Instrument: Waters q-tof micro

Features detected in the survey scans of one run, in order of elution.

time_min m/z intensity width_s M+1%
6.60 791.617 3.8e3 3 61
6.60 827.706 2.3e3 3 -
6.60 790.561 1.9e3 4 36
6.60 807.591 4.4e3 4 57
6.60 786.667 4.1e3 1 -
6.60 925.747 3.6e3 6 37
6.60 607.566 3.1e3 2 37
6.60 673.575 2.4e3 4 -
6.60 814.683 1.4e3 5 -
6.60 605.549 8.8e3 2 40
6.60 583.568 3.3e3 2 48
6.60 313.274 2.8e3 3 -
6.60 880.683 1.5e3 2 -
6.60 186.222 1.5e3 15 -
6.61 565.556 5.2e3 3 43
6.61 621.522 4.8e3 3 43
6.61 760.639 3.8e3 3 56
6.61 826.713 2.1e3 2 -
6.61 631.567 1.5e3 4 -
6.61 781.575 3.9e3 2 59
6.61 1026.787 3.0e3 2 71
6.61 788.663 2.4e3 1 -
6.61 766.601 1.9e3 2 29
6.62 647.549 2.8e3 2 -
6.62 766.616 1.5e3 2 -
6.62 656.631 1.5e3 2 -
6.62 1078.820 2.8e3 3 66
6.62 634.648 2.7e3 5 -
6.62 648.560 1.5e3 6 -
6.63 722.512 1.7e3 2 30
6.63 301.141 1.5e3 4 -
6.63 673.563 1.4e3 1 -
6.63 663.535 2.7e3 4 -
6.63 868.678 5.8e3 2 63
6.64 790.556 1.4e3 4 -
6.65 950.756 5.1e3 4 -
6.65 962.680 1.8e3 3 -
6.65 722.528 1.6e3 1 -
6.65 686.643 1.5e3 3 -
6.65 664.666 1.4e3 1 -
6.65 1052.806 7.9e3 2 71
6.65 936.667 1.6e3 3 45
6.66 951.762 3.2e3 4 -
6.66 685.621 1.6e3 4 -
6.66 832.698 2.7e3 2 62
6.66 758.582 2.6e3 1 -
6.66 722.504 1.6e3 3 -
6.67 708.502 1.7e3 1 -
6.67 635.647 1.5e3 2 -
6.67 817.620 1.4e3 3 -
6.67 833.583 1.7e3 1 -
6.68 742.603 2.2e3 7 -
6.68 882.730 1.7e3 3 -
6.68 737.647 3.6e3 7 65
6.68 708.512 2.1e3 2 -
6.68 710.629 7.1e3 3 57
6.68 705.544 3.3e3 3 -
6.68 998.751 1.7e3 3 63
6.68 760.580 1.7e3 6 -
6.68 833.611 1.6e3 3 -
6.68 857.681 1.6e3 2 46
6.69 731.559 7.3e3 3 47
6.69 757.574 6.8e3 6 -
6.69 715.588 5.7e3 2 45
6.69 684.613 3.9e3 3 -
6.69 689.573 2.0e3 2 50
6.69 722.512 1.5e3 2 -
6.69 1004.793 4.9e3 6 -
6.69 1024.766 1.6e3 3 -
6.69 900.744 1.4e3 2 -
6.70 759.566 1.4e3 3 -
6.70 856.679 2.8e3 2 -
6.70 865.708 1.7e3 2 64
6.70 658.650 7.2e3 3 56
6.70 660.628 2.4e3 2 -
6.70 900.725 1.3e3 2 -
6.71 698.640 9.6e3 2 49
6.71 676.659 5.5e3 2 46
6.71 734.712 2.8e3 2 54
6.71 638.642 2.3e3 2 46
6.71 738.662 2.1e3 2 -
6.71 186.222 1.3e3 8 -
6.71 714.615 5.5e3 2 -
6.71 818.690 2.1e3 2 -
6.71 878.816 1.6e3 3 67
6.72 1078.813 2.4e3 3 63
6.72 783.589 4.3e3 3 53
6.72 741.600 4.3e3 6 -
6.72 762.659 4.2e3 4 63
6.72 777.667 1.5e3 5 -
6.73 758.576 4.0e3 5 42
6.73 767.615 2.6e3 4 -
6.73 708.507 2.6e3 4 -
6.75 736.645 7.3e3 7 -
6.75 1024.773 1.5e3 3 71
6.75 711.637 2.5e3 3 -
6.75 1005.797 1.6e3 3 -
6.75 1050.784 1.5e3 3 75
6.75 691.603 1.3e3 2 -
6.75 738.655 2.7e3 2 -
6.75 550.591 2.5e3 3 54
6.75 711.626 2.2e3 1 -
6.75 783.599 1.8e3 1 -
6.76 764.664 3.0e3 4 -
6.76 852.644 2.8e3 3 47
6.76 694.681 5.4e3 2 54
6.76 676.651 2.0e3 2 36
6.76 723.733 1.8e3 2 41
6.77 635.656 1.8e3 2 -
6.77 675.636 1.6e3 2 -
6.77 898.719 1.4e3 1 -
6.77 912.739 4.1e3 3 59
6.77 924.746 3.1e3 3 -
6.77 924.738 2.9e3 3 -
6.77 722.519 1.5e3 4 27
6.78 757.577 1.5e3 2 -
6.79 925.744 1.5e3 3 47
6.79 840.736 1.3e3 2 -
6.79 809.602 2.2e3 3 63
6.79 841.722 1.3e3 4 -
6.79 1000.773 3.1e3 3 90
6.79 789.675 1.7e3 5 -
6.80 840.722 2.8e3 1 -
6.80 862.719 2.8e3 3 -
6.80 862.709 2.8e3 3 59
6.80 767.619 2.2e3 2 -
6.80 704.582 2.2e3 1 -
6.80 784.596 1.6e3 2 -
6.80 768.633 1.3e3 1 -
6.81 1054.823 3.1e3 3 70
6.81 817.630 1.6e3 2 -
6.81 186.221 1.5e3 6 -
6.81 834.605 1.5e3 1 60
6.81 977.786 1.4e3 1 -
6.81 884.758 1.4e3 1 -
6.81 708.513 2.3e3 5 -
6.81 722.505 1.4e3 6 -
6.81 763.666 1.4e3 1 -
6.82 860.713 7.0e3 3 56
6.82 830.674 2.0e3 3 58
6.83 812.674 2.2e3 4 65
6.83 886.726 5.9e3 3 57
6.83 858.730 3.0e3 5 -
6.83 1078.843 2.1e3 1 -
6.83 830.656 1.4e3 2 -
6.84 845.750 1.9e3 2 69
6.84 1078.802 1.5e3 1 -
6.84 974.754 2.1e3 2 62
6.84 859.736 1.6e3 5 -
6.84 742.667 1.4e3 2 -
6.85 678.676 5.4e3 2 46
6.85 990.787 1.5e3 5 -
6.85 754.692 6.5e3 3 53
6.85 698.869 3.4e3 1 -
6.85 699.055 3.4e3 1 -
6.85 698.898 9.6e3 1 -
6.85 771.574 6.2e3 3 42
6.85 951.758 1.4e3 3 -
6.86 664.457 3.2e3 8 -
6.86 950.760 2.5e3 3 -
6.87 750.658 2.1e3 2 54
6.87 788.673 4.6e3 5 -
6.88 724.645 1.9e3 2 -
6.89 921.311 7.0e3 2 86
6.89 832.715 4.2e3 3 60
6.89 793.630 2.1e3 2 43
6.89 809.605 1.9e3 3 -
6.89 920.312 7.3e3 3 -
6.89 789.677 3.4e3 5 -
6.89 721.494 1.6e3 3 -
6.90 690.615 6.4e3 2 49
6.90 922.309 5.0e3 3 65
6.90 710.715 6.3e3 2 56
6.90 740.683 2.3e3 2 -
6.90 696.695 2.2e3 3 40
6.92 903.662 9.1e3 2 49
6.92 887.692 4.9e3 3 71
6.92 721.505 2.8e3 3 -
6.92 901.650 2.5e3 3 -
6.92 885.673 2.0e3 3 87
6.92 760.589 1.4e3 4 -
6.92 976.774 7.3e3 3 71
6.92 1002.788 2.7e3 4 61
6.92 1028.808 2.7e3 2 64
6.92 691.610 1.3e3 1 -
6.93 845.668 1.5e3 2 -
6.94 924.742 1.4e3 2 -
6.94 722.711 1.4e3 2 -
6.94 855.715 1.3e3 4 -
6.95 835.620 4.3e3 3 57
6.95 1054.817 4.1e3 3 67
6.95 664.658 2.6e3 3 66
6.95 722.514 1.9e3 6 -
6.95 722.719 1.5e3 2 -
6.95 686.641 4.6e3 2 60
6.95 646.649 4.1e3 2 53
6.95 702.615 3.4e3 2 -
6.95 948.739 3.3e3 3 57
6.95 819.648 3.1e3 2 -
6.96 952.774 9.5e3 5 56
